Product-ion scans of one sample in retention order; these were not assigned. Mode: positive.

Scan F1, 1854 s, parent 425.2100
      mass     Height
---------------------
  281.1612       0.10
  295.1565       0.14
  311.3029       0.06
  337.3763       0.12
  343.1440       0.08
  351.2783       0.07
  365.2065       1.00
  367.1390       0.18
  379.3192       0.07
  383.4283       0.07
  389.3791       0.12
  406.3327       0.19
  407.2931       0.72
  408.3392       0.27

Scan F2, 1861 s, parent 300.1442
      mass     Height
---------------------
  155.1287       0.05
  199.0082       0.46
  200.1561       0.16
  225.1790       0.07
  240.1779       0.16
  241.1118       0.08
  243.1189       0.05
  254.1366       0.05
  258.1925       0.06
  264.2876       0.05
  272.1725       0.06
  281.2173       0.09
  282.2085       0.57
  283.2417       1.00

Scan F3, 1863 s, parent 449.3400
      mass     Height
---------------------
  141.1100       0.18
  142.1743       0.13
  239.1675       0.15
  290.0876       0.17
  291.1714       0.23
  335.1324       0.37
  361.3453       0.11
  369.3559       0.11
  389.1869       0.20
  391.3169       0.17
  403.2659       0.11
  413.4427       0.15
  431.3238       1.00
  432.3094       0.20

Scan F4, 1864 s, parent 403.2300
      mass     Height
---------------------
  273.1959       0.02
  283.2911       1.00
  284.2904       0.22
  329.1436       0.29
  343.2261       0.02
  361.3355       0.04
  384.3300       0.05
  385.2930       0.11
  386.3250       0.02

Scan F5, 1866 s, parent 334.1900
      mass     Height
---------------------
   91.0534       0.05
  104.9921       0.20
  119.0856       0.05
  122.9417       0.03
  175.0079       0.04
  191.9178       0.04
  215.1278       1.00
  235.9683       0.03
  240.2672       0.04
  241.2713       0.12
  246.0244       0.04
  316.1875       0.05
  316.2870       0.05
  334.1859       0.47

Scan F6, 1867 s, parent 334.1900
      mass     Height
---------------------
  101.1185       0.15
  113.1299       0.16
  167.0764       0.16
  169.1962       0.16
  215.1389       0.72
  249.1874       0.16
  271.1293       0.14
  273.1907       0.12
  274.2357       0.17
  276.0361       0.16
  289.2284       0.13
  298.2590       0.14
  316.3065       0.90
  317.2464       1.00

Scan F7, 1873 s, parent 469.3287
      mass     Height
---------------------
  213.0650       0.04
  329.1489       0.16
  339.1460       0.04
  381.2469       0.03
  408.2769       0.02
  409.2871       0.11
  411.2095       0.03
  423.3695       0.03
  427.4062       0.03
  433.3527       0.03
  450.4323       0.05
  451.3054       0.42
  452.3153       0.25
  469.3354       1.00

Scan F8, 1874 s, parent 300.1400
      mass     Height
---------------------
  199.0328       0.42
  200.0898       0.23
  211.2505       0.04
  225.2183       0.06
  240.2777       0.16
  241.1590       0.05
  242.1173       0.05
  254.2865       0.09
  258.2235       0.08
  264.1817       0.05
  265.2229       0.05
  281.2702       0.08
  282.2683       0.71
  283.1313       1.00

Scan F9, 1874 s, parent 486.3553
      mass     Height
---------------------
   95.8663       0.48
  123.0405       0.79
  134.8975       0.52
  159.0654       0.47
  162.0219       0.46
  190.1214       0.39
  205.0441       0.48
  255.2335       0.78
  283.2634       0.92
  343.1274       1.00
  401.2689       0.69
  477.3389       0.44

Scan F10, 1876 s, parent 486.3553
      mass     Height
---------------------
  255.2169       0.03
  399.2869       1.00
  400.3840       0.05
  401.1472       0.18
  425.4342       0.05
  426.3002       0.08
  428.0976       0.08
  440.2940       0.05
  450.2916       0.05
  451.3577       0.11
  467.4328       0.05
  468.3730       0.43
  469.3814       0.39
  477.5466       0.04

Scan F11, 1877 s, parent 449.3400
      mass     Height
---------------------
  141.1363       0.14
  142.1045       0.11
  239.2336       0.17
  289.1179       0.10
  290.1734       0.16
  291.2314       0.15
  309.2796       0.12
  335.1389       0.26
  369.3734       0.14
  389.2397       0.30
  391.2274       0.16
  413.4491       0.12
  431.2387       1.00
  432.2359       0.21

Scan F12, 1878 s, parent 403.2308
      mass     Height
---------------------
  273.1516       0.03
  283.2168       1.00
  284.2220       0.23
  329.1222       0.28
  343.1820       0.03
  361.2340       0.04
  384.2709       0.05
  385.2473       0.11
  386.2528       0.02

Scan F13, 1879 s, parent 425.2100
      mass     Height
---------------------
  237.0663       0.07
  267.1923       0.06
  281.0719       0.09
  293.1122       0.06
  295.2049       0.10
  309.2127       0.06
  336.9516       0.09
  365.1916       1.00
  367.2631       0.11
  379.3117       0.07
  389.2570       0.07
  406.3449       0.11
  407.2703       0.56
  408.2898       0.24

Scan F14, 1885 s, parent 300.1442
      mass     Height
---------------------
  199.1256       0.45
  200.0403       0.28
  211.1358       0.05
  239.0918       0.04
  240.2217       0.14
  241.2788       0.08
  242.1469       0.05
  243.2102       0.04
  254.2118       0.06
  258.2681       0.08
  263.9307       0.05
  265.1904       0.08
  282.3268       0.63
  283.2302       1.00

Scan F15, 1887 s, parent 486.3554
      mass     Height
---------------------
  106.0502       0.43
  115.0732       0.27
  133.8417       0.27
  222.8975       0.27
  238.0652       0.34
  265.1435       0.46
  283.2627       1.00
  300.3144       0.36
  343.1298       0.40
  401.2331       0.38
  407.9478       0.31
  426.2232       0.33
  453.0846       0.29

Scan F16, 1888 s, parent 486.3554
      mass     Height
---------------------
  399.2596       1.00
  401.2422       0.14
  409.3787       0.03
  423.2444       0.05
  426.4034       0.09
  427.4291       0.03
  428.3227       0.05
  441.6717       0.04
  450.3494       0.04
  451.3081       0.07
  467.5084       0.05
  468.4452       0.40
  469.3265       0.39
  476.9356       0.03

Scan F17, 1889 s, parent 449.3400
      mass     Height
---------------------
  141.1363       0.23
  142.1438       0.18
  239.1605       0.16
  290.1632       0.18
  291.1884       0.22
  335.1065       0.45
  369.3379       0.16
  389.1263       0.34
  391.2738       0.16
  413.1657       0.15
  430.4851       0.16
  431.3152       1.00
  432.2305       0.18
  440.4996       0.13

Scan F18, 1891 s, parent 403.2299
      mass     Height
---------------------
  273.0974       0.03
  283.2501       1.00
  284.2385       0.23
  313.2551       0.02
  329.0856       0.32
  361.2675       0.04
  384.3005       0.05
  385.2867       0.10
  386.2471       0.03

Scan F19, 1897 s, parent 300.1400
      mass     Height
---------------------
  199.0413       0.57
  200.1109       0.33
  226.2020       0.05
  239.1868       0.08
  240.2027       0.17
  241.0980       0.10
  254.2135       0.06
  255.2755       0.05
  257.2873       0.08
  258.0905       0.17
  265.2541       0.04
  281.3008       0.08
  282.1913       0.78
  283.1317       1.00

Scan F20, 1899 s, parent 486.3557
      mass     Height
---------------------
  123.0416       0.52
  124.9861       0.36
  176.8737       0.50
  221.9790       0.33
  253.1402       0.43
  265.1429       0.69
  281.1382       0.36
  283.2644       1.00
  311.2947       0.92
  329.1667       0.61
  343.1281       0.68
  386.9971       0.35
  388.4159       0.39
  405.7532       0.37

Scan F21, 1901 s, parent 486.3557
      mass     Height
---------------------
  283.2491       0.04
  343.2250       0.03
  369.2041       0.03
  399.1800       1.00
  401.0721       0.10
  426.3758       0.09
  428.2365       0.04
  442.3452       0.03
  450.2904       0.04
  451.1994       0.08
  467.3132       0.09
  468.2963       0.28
  469.3191       0.32
  477.7373       0.03

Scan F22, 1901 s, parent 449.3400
      mass     Height
---------------------
  141.1748       0.16
  142.1136       0.16
  239.1478       0.10
  290.1758       0.16
  291.2448       0.21
  309.2552       0.12
  335.1308       0.37
  369.3029       0.22
  389.2182       0.35
  391.2889       0.19
  413.2556       0.17
  430.3067       0.13
  431.3225       1.00
  432.2558       0.18

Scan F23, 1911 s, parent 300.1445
      mass     Height
---------------------
  199.1141       0.77
  200.1111       0.30
  214.9812       0.08
  226.2650       0.07
  240.1838       0.21
  241.1069       0.07
  242.2776       0.06
  254.3159       0.19
  257.2532       0.08
  258.2574       0.19
  264.3153       0.12
  265.2234       0.11
  282.2036       0.63
  283.2552       1.00

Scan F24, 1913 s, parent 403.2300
      mass     Height
---------------------
  273.2061       0.03
  283.3016       1.00
  284.2701       0.21
  313.3693       0.02
  329.1288       0.33
  343.1638       0.03
  361.2456       0.04
  384.3400       0.05
  385.3073       0.11
  386.3276       0.02

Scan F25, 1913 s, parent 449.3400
      mass     Height
---------------------
  141.1719       0.20
  142.1592       0.16
  239.1332       0.14
  290.1515       0.21
  291.2102       0.18
  335.1513       0.31
  361.3474       0.11
  389.2300       0.32
  391.1908       0.17
  405.3177       0.11
  413.3061       0.14
  430.4279       0.11
  431.3275       1.00
  432.3000       0.26

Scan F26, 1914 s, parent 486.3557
      mass     Height
---------------------
  137.0964       0.41
  186.0496       0.42
  213.8358       0.45
  214.9323       0.42
  221.9383       0.47
  227.2588       0.42
  255.2345       0.66
  283.2625       1.00
  329.1702       0.52
  343.1294       0.92
  343.2243       0.47
  401.1578       0.46
  465.5640       0.54
  474.3882       0.41

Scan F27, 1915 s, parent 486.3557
      mass     Height
---------------------
  255.2909       0.03
  283.2503       0.04
  399.2595       1.00
  401.2566       0.15
  423.3404       0.04
  426.2742       0.09
  427.3579       0.04
  428.2998       0.08
  442.0351       0.05
  450.5035       0.06
  451.3877       0.08
  468.4432       0.34
  469.3185       0.38
  477.8856       0.03

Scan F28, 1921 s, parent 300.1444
      mass     Height
---------------------
  142.9606       0.03
  169.1565       0.03
  199.0984       0.37
  200.0276       0.24
  214.9347       0.04
  222.2090       0.04
  240.2725       0.18
  241.1301       0.05
  244.1434       0.04
  254.2873       0.08
  257.9781       0.06
  264.2970       0.04
  282.1408       0.69
  283.2351       1.00

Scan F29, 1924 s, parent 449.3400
      mass     Height
---------------------
  142.1329       0.14
  239.1361       0.19
  291.1688       0.25
  335.2515       0.39
  361.2771       0.12
  369.3860       0.23
  389.2497       0.37
  391.3676       0.23
  403.3702       0.12
  405.2711       0.13
  413.3449       0.18
  430.4753       0.19
  431.3698       1.00
  432.2431       0.24

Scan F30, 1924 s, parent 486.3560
      mass     Height
---------------------
  102.1272       0.68
  105.0851       0.57
  106.0483       0.59
  170.9636       0.50
  199.0693       0.46
  283.2646       0.56
  311.2971       0.87
  329.1735       1.00
  352.2577       0.48
  354.1942       0.48
  355.6802       0.44
  382.0992       0.54
  468.4414       0.40

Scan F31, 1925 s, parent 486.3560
      mass     Height
---------------------
  283.2753       0.05
  367.3256       0.04
  398.2369       0.06
  399.2810       1.00
  401.2953       0.13
  423.0816       0.05
  426.1967       0.10
  428.3072       0.05
  441.3596       0.05
  450.3882       0.08
  451.2476       0.09
  467.4206       0.10
  468.3968       0.37
  469.3515       0.50

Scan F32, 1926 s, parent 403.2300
      mass     Height
---------------------
  273.0801       0.03
  283.3076       1.00
  284.2657       0.23
  329.1332       0.33
  343.1825       0.03
  361.1493       0.05
  384.3183       0.04
  385.2796       0.10
  386.2862       0.02

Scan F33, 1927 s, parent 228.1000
      mass     Height
---------------------
  112.0941       0.04
  168.1786       0.13
  169.1688       0.12
  170.1193       0.34
  171.0679       0.05
  172.2029       0.04
  174.1569       0.04
  186.1234       0.23
  187.0610       0.36
  188.0854       0.05
  199.2407       0.06
  205.2171       0.06
  209.1505       0.14
  210.1936       1.00

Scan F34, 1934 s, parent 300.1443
      mass     Height
---------------------
  199.1937       0.53
  200.0837       0.36
  226.1744       0.07
  239.1839       0.07
  240.1949       0.25
  244.1064       0.07
  254.2031       0.13
  255.1743       0.06
  256.2921       0.07
  258.1954       0.14
  263.9541       0.09
  265.1727       0.07
  282.2359       1.00
  283.2666       0.93

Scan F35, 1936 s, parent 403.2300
      mass     Height
---------------------
  273.1201       0.02
  283.2930       1.00
  284.2952       0.22
  313.3887       0.02
  329.1086       0.35
  343.2829       0.03
  361.3540       0.04
  384.3060       0.04
  385.2905       0.11
  386.2104       0.02

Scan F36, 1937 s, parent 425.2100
      mass     Height
---------------------
  123.0775       0.10
  281.2654       0.10
  295.2118       0.16
  337.2779       0.06
  343.0174       0.08
  351.2323       0.07
  365.2253       1.00
  367.3534       0.10
  369.2813       0.06
  383.3702       0.06
  389.2746       0.09
  406.3186       0.16
  407.3393       0.73
  408.3859       0.35

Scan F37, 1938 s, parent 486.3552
      mass     Height
---------------------
   93.0864       0.47
  179.1298       0.47
  187.1326       0.57
  255.2282       0.64
  283.2632       0.91
  329.1729       1.00
  343.1286       0.74
  343.2248       0.95
  358.1149       0.50
  367.3555       0.63
  401.2561       0.75
  412.4171       0.49
  426.1553       0.52
  456.7367       0.49

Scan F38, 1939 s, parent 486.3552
      mass     Height
---------------------
  398.3505       0.04
  399.2533       1.00
  401.2485       0.16
  425.3263       0.04
  426.3938       0.08
  428.2597       0.08
  442.3529       0.03
  450.2253       0.03
  451.2481       0.06
  467.5174       0.10
  468.4097       0.47
  469.3242       0.30
  476.9863       0.03
  477.8021       0.03

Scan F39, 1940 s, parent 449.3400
      mass     Height
---------------------
  141.1246       0.24
  142.1642       0.17
  239.2049       0.23
  290.1871       0.22
  291.2081       0.20
  335.2052       0.48
  361.3385       0.17
  369.2697       0.24
  389.1588       0.36
  391.2240       0.24
  403.3760       0.13
  413.2885       0.19
  431.3211       1.00
  432.3315       0.23

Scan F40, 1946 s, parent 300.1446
      mass     Height
---------------------
  199.0491       0.32
  200.1947       0.29
  212.2530       0.07
  226.2854       0.06
  240.1356       0.29
  242.1662       0.07
  243.2274       0.13
  244.1351       0.10
  253.9648       0.08
  255.1986       0.07
  258.2787       0.11
  264.2760       0.13
  265.1920       0.09
  283.1660       1.00

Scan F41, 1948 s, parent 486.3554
      mass     Height
---------------------
  123.8791       0.41
  218.0890       0.43
  255.2311       0.67
  283.2641       1.00
  401.1503       0.51
  401.2685       0.44

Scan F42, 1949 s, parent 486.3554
      mass     Height
---------------------
  343.2664       0.05
  354.3966       0.04
  398.7268       0.08
  399.3730       1.00
  401.2370       0.18
  425.3395       0.05
  426.2928       0.10
  427.3425       0.04
  428.2542       0.07
  440.2091       0.04
  451.3013       0.08
  467.5197       0.07
  468.3878       0.35
  469.2959       0.46

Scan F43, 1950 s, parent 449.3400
      mass     Height
---------------------
  141.1875       0.14
  142.1521       0.13
  239.1285       0.15
  290.2075       0.14
  291.2297       0.27
  335.1674       0.27
  361.3224       0.15
  369.2800       0.15
  389.1590       0.31
  391.3356       0.11
  403.2903       0.11
  413.3969       0.13
  431.3260       1.00
  432.2123       0.25

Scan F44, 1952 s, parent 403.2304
      mass     Height
---------------------
  273.1062       0.03
  283.2878       1.00
  284.2742       0.22
  313.2948       0.02
  329.1607       0.31
  343.2198       0.03
  357.2017       0.02
  361.1854       0.04
  367.1226       0.02
  384.3616       0.04
  385.3014       0.11
  386.2264       0.03

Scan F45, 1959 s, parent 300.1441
      mass     Height
---------------------
  199.0698       0.54
  200.0774       0.23
  224.1122       0.05
  226.0968       0.04
  240.2457       0.13
  241.1259       0.05
  254.2915       0.14
  255.2265       0.05
  256.2019       0.07
  258.3037       0.09
  264.2454       0.10
  281.1353       0.06
  282.1641       0.65
  283.1954       1.00

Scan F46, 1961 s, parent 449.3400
      mass     Height
---------------------
  141.0897       0.16
  142.1132       0.16
  239.0754       0.11
  290.1304       0.26
  291.2057       0.17
  319.1884       0.10
  335.1092       0.37
  369.3270       0.15
  389.2003       0.19
  391.2610       0.14
  405.3214       0.11
  413.1745       0.14
  431.3443       1.00
  432.3911       0.17

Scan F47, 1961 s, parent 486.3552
      mass     Height
---------------------
  176.1350       0.38
  229.2443       0.40
  265.1422       0.51
  281.1343       0.42
  343.1302       0.75
  343.2245       0.47
  343.9302       0.34
  368.4298       0.43
  399.2032       0.33
  405.7047       0.36
  468.8131       0.35
  486.3501       1.00

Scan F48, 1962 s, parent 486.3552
      mass     Height
---------------------
  283.2221       0.04
  399.2811       1.00
  401.2717       0.15
  412.2330       0.06
  426.2057       0.08
  428.4124       0.06
  440.1532       0.04
  441.3170       0.05
  450.4847       0.05
  451.3735       0.07
  467.3894       0.06
  468.3887       0.43
  469.3267       0.36
  477.2978       0.06

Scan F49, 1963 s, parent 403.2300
      mass     Height
---------------------
  272.9435       0.03
  283.2345       1.00
  284.2324       0.23
  329.0692       0.32
  343.1765       0.03
  345.1927       0.02
  361.2322       0.04
  384.2961       0.04
  385.2461       0.12
  386.2007       0.02

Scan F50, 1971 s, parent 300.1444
      mass     Height
---------------------
  123.0594       0.08
  169.1252       0.11
  199.0082       0.60
  200.0560       0.27
  212.1712       0.12
  226.2092       0.09
  239.2449       0.12
  240.1062       0.22
  243.2971       0.10
  254.2847       0.11
  258.1306       0.19
  264.1562       0.12
  282.1822       0.81
  283.1240       1.00

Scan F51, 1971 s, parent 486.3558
      mass     Height
---------------------
  119.0230       0.49
  126.9607       0.64
  137.0771       0.57
  161.8874       0.66
  192.7986       0.59
  213.0920       0.59
  280.0663       0.57
  283.2625       1.00
  308.1466       0.64
  343.1260       0.94
  354.1610       0.55
  437.3335       0.72
  468.4318       0.55
  471.1227       0.69

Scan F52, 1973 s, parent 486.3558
      mass     Height
---------------------
  367.1614       0.04
  397.4865       0.03
  398.3263       0.05
  399.2636       1.00
  401.2349       0.17
  412.3526       0.05
  423.1749       0.04
  426.4073       0.14
  428.2461       0.09
  441.1776       0.04
  442.1166       0.06
  451.3655       0.09
  468.4188       0.41
  469.2962       0.53

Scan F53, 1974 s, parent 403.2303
      mass     Height
---------------------
  272.9889       0.03
  283.2612       1.00
  284.2472       0.22
  329.0790       0.32
  343.1473       0.02
  361.2299       0.04
  367.1673       0.02
  384.4210       0.04
  385.3503       0.10
  386.3167       0.02

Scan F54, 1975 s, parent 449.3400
      mass     Height
---------------------
  141.1594       0.20
  239.2252       0.13
  289.2520       0.12
  290.1664       0.14
  291.1917       0.20
  335.0885       0.40
  361.1698       0.16
  369.2932       0.23
  389.1751       0.40
  391.1539       0.23
  403.2993       0.12
  413.3358       0.14
  431.3170       1.00
  432.2961       0.20

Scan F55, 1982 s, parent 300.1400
      mass     Height
---------------------
  183.1880       0.09
  199.1342       0.56
  200.1562       0.31
  212.0956       0.08
  223.1513       0.07
  239.1832       0.06
  240.2928       0.14
  241.1337       0.07
  244.1599       0.06
  254.1207       0.05
  258.2352       0.05
  281.1640       0.11
  282.1665       0.77
  283.1917       1.00

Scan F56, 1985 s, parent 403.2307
      mass     Height
---------------------
  273.1171       0.02
  283.2982       1.00
  284.2565       0.21
  329.1101       0.28
  343.1613       0.02
  361.3211       0.04
  384.2635       0.04
  385.3089       0.12
  386.2450       0.04

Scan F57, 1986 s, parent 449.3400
      mass     Height
---------------------
  141.1405       0.17
  142.1106       0.16
  239.1530       0.20
  290.2031       0.15
  291.2392       0.19
  335.1275       0.35
  369.3410       0.21
  389.2519       0.33
  391.2001       0.17
  405.3480       0.10
  413.3481       0.13
  414.1388       0.09
  431.3523       1.00
  432.2866       0.17

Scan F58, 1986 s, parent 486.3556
      mass     Height
---------------------
   94.0314       0.31
  183.0194       0.34
  201.2592       0.35
  283.2636       1.00
  289.8555       0.31
  329.1722       0.54
  343.1247       0.69
  343.2249       0.71
  406.4875       0.31

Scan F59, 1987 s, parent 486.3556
      mass     Height
---------------------
  283.3330       0.07
  343.2213       0.04
  367.4189       0.04
  398.1723       0.08
  399.2488       1.00
  401.1503       0.15
  426.2580       0.13
  428.3137       0.07
  441.4266       0.04
  450.2751       0.11
  451.3696       0.07
  467.4170       0.14
  468.4020       0.40
  469.2594       0.47

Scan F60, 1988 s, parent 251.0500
      mass     Height
---------------------
   59.0469       0.08
  116.9875       0.20
  123.0589       0.15
  132.1740       0.17
  133.0866       0.21
  163.0652       0.07
  175.0217       0.51
  191.0948       0.22
  193.1792       0.15
  205.1784       0.14
  209.1653       0.22
  215.1526       0.16
  223.1391       0.08
  233.1619       1.00

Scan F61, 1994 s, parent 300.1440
      mass     Height
---------------------
  199.1129       0.41
  200.2065       0.29
  215.0284       0.05
  240.2347       0.20
  241.1241       0.05
  243.2699       0.06
  244.2160       0.10
  254.2880       0.16
  258.2117       0.16
  264.0058       0.07
  265.1670       0.09
  281.3458       0.07
  282.1881       0.64
  283.1307       1.00

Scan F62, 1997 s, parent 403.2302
      mass     Height
---------------------
  273.1047       0.03
  283.2618       1.00
  284.2317       0.22
  329.0686       0.33
  343.1664       0.03
  361.2259       0.04
  384.3043       0.05
  385.2650       0.12
  386.2079       0.03

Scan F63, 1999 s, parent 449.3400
      mass     Height
---------------------
   99.0442       0.16
  109.1007       0.19
  115.0748       0.19
  126.0519       0.19
  133.0865       0.36
  221.0546       1.00
  335.1226       0.84
  337.2402       0.16
  361.1975       0.19
  361.2939       0.15
  369.2963       0.19
  388.2877       0.16
  389.2713       0.17
  391.3611       0.18

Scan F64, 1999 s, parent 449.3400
      mass     Height
---------------------
  141.1093       0.18
  239.1869       0.17
  290.1943       0.37
  291.1212       0.28
  309.2342       0.15
  335.0717       0.49
  364.1378       0.13
  369.3500       0.14
  389.1645       0.58
  391.2815       0.12
  413.4765       0.12
  431.3247       1.00
  432.3204       0.34
  449.3452       0.69

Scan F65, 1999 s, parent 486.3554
      mass     Height
---------------------
   94.0909       0.29
  101.0596       0.28
  185.8268       0.29
  253.7587       0.40
  255.2343       0.52
  275.0478       0.28
  280.9201       0.38
  283.2628       1.00
  311.2931       0.96
  321.3412       0.32
  329.1729       0.50
  343.2217       0.46
  348.7808       0.34
  486.3501       0.75

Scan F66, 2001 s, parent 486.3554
      mass     Height
---------------------
  283.3296       0.06
  399.1806       1.00
  401.1186       0.20
  426.2824       0.10
  427.2415       0.03
  428.2484       0.07
  441.3067       0.04
  442.4613       0.03
  450.2517       0.04
  451.2251       0.05
  467.3449       0.11
  468.3186       0.35
  469.3242       0.29
  477.6587       0.03

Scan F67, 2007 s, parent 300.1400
      mass     Height
---------------------
   99.0847       0.07
  199.1119       0.69
  200.1221       0.32
  226.1198       0.07
  240.1936       0.30
  242.2410       0.09
  256.2952       0.06
  258.2345       0.13
  264.1997       0.08
  265.2182       0.08
  272.1728       0.07
  281.3299       0.15
  282.1953       0.65
  283.1985       1.00

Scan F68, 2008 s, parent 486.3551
      mass     Height
---------------------
  106.0493       0.59
  138.8165       0.36
  265.1401       0.44
  283.2629       1.00
  312.3572       0.41
  329.1713       0.95
  343.1277       0.76
  347.9498       0.42
  349.6688       0.36
  395.6894       0.43
  412.3564       0.48
  426.2923       0.39
  433.9331       0.56

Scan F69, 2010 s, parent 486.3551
      mass     Height
---------------------
  398.3605       0.05
  399.2232       1.00
  401.1807       0.10
  409.2735       0.04
  425.5099       0.03
  426.3633       0.12
  428.3199       0.08
  441.5063       0.06
  450.1788       0.04
  451.3014       0.07
  467.5313       0.13
  468.3605       0.42
  469.3459       0.32
  477.6621       0.07

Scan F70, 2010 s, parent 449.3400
      mass     Height
---------------------
  141.1385       0.20
  239.1107       0.18
  290.2597       0.20
  291.2029       0.17
  309.1534       0.13
  335.1403       0.40
  369.3458       0.16
  389.3244       0.38
  391.3081       0.14
  405.3892       0.16
  413.3888       0.21
  430.6654       0.20
  431.3634       1.00
  432.2882       0.18

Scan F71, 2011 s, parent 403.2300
      mass     Height
---------------------
  283.2689       1.00
  284.3022       0.23
  313.3266       0.02
  329.1092       0.30
  343.2662       0.02
  361.2483       0.03
  384.2606       0.05
  385.3007       0.11
  386.2746       0.02

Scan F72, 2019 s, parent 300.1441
      mass     Height
---------------------
  101.1186       0.04
  199.0775       0.40
  200.1542       0.21
  240.1737       0.14
  241.1294       0.05
  242.1439       0.12
  243.1532       0.06
  244.2665       0.06
  254.1772       0.10
  258.0936       0.14
  264.2144       0.06
  265.2180       0.07
  282.1928       0.75
  283.1946       1.00

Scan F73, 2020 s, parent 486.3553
      mass     Height
---------------------
  106.0497       0.39
  115.9254       0.34
  118.0456       0.27
  137.0579       0.37
  174.2113       0.41
  181.8905       0.39
  209.0107       0.28
  283.2650       0.47
  329.1731       1.00
  343.2206       0.38
  389.8182       0.33
  425.2927       0.37

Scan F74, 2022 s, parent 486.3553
      mass     Height
---------------------
  398.1784       0.04
  399.2442       1.00
  401.2194       0.14
  409.2112       0.05
  410.3475       0.04
  426.4072       0.08
  428.3134       0.06
  429.3420       0.03
  444.1800       0.03
  450.3171       0.05
  451.2704       0.11
  467.4196       0.07
  468.3572       0.36
  469.2775       0.30

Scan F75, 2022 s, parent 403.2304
      mass     Height
---------------------
  273.0938       0.02
  283.2828       1.00
  284.2524       0.19
  329.1367       0.28
  343.2072       0.02
  361.1232       0.04
  384.2565       0.05
  385.2776       0.10
  386.2757       0.03

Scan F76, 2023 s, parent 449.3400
      mass     Height
---------------------
  141.1476       0.18
  142.1472       0.16
  239.1861       0.11
  289.1162       0.11
  290.1642       0.17
  291.1870       0.31
  335.1110       0.45
  369.3373       0.12
  389.2330       0.40
  391.2318       0.16
  413.3672       0.13
  431.4048       1.00
  432.3168       0.21
  449.3352       0.55

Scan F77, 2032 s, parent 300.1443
      mass     Height
---------------------
  199.1098       0.54
  200.1544       0.24
  225.2211       0.08
  226.1329       0.08
  237.0995       0.05
  240.1844       0.23
  242.1886       0.07
  256.2324       0.10
  257.2404       0.07
  258.1937       0.14
  265.1212       0.06
  271.9586       0.07
  282.3090       0.60
  283.1783       1.00

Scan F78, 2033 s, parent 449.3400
      mass     Height
---------------------
  141.1187       0.22
  142.1363       0.16
  239.1444       0.17
  290.1350       0.22
  291.1086       0.20
  335.1842       0.38
  369.4026       0.14
  387.1539       0.10
  389.1649       0.24
  391.1519       0.17
  405.3692       0.10
  413.2538       0.17
  431.3189       1.00
  432.2200       0.26

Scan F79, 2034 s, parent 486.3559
      mass     Height
---------------------
  123.0430       0.44
  133.0871       0.50
  134.0888       0.45
  159.8194       0.47
  187.1343       0.69
  243.0704       0.46
  282.2895       0.43
  283.2637       1.00
  311.2980       0.50
  329.1694       0.64
  343.1291       0.93
  401.1593       0.44
  403.3651       0.45
  451.1483       0.46

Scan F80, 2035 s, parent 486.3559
      mass     Height
---------------------
  398.4395       0.05
  399.2719       1.00
  401.0719       0.23
  410.4070       0.04
  425.3343       0.05
  426.3401       0.07
  427.2238       0.05
  428.3313       0.05
  450.1084       0.10
  451.2567       0.09
  467.3521       0.11
  468.3611       0.40
  469.2483       0.46
  477.5158       0.08

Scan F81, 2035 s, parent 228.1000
      mass     Height
---------------------
   95.1112       0.06
  109.1353       0.06
  137.0862       0.05
  140.1838       0.08
  168.0591       0.42
  169.0903       0.22
  170.1298       0.37
  175.1593       0.09
  185.1747       0.05
  186.2149       0.20
  187.0767       0.22
  192.1241       0.11
  210.1602       1.00
  211.2487       0.61

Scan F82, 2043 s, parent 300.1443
      mass     Height
---------------------
  199.0753       0.48
  200.1684       0.24
  225.1200       0.06
  239.1053       0.04
  240.1833       0.15
  242.0514       0.08
  242.9932       0.06
  244.1624       0.08
  254.1414       0.05
  255.1477       0.08
  258.2390       0.10
  265.1761       0.04
  282.1452       0.90
  283.1378       1.00

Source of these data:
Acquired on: LTQ Velos ETD
Sample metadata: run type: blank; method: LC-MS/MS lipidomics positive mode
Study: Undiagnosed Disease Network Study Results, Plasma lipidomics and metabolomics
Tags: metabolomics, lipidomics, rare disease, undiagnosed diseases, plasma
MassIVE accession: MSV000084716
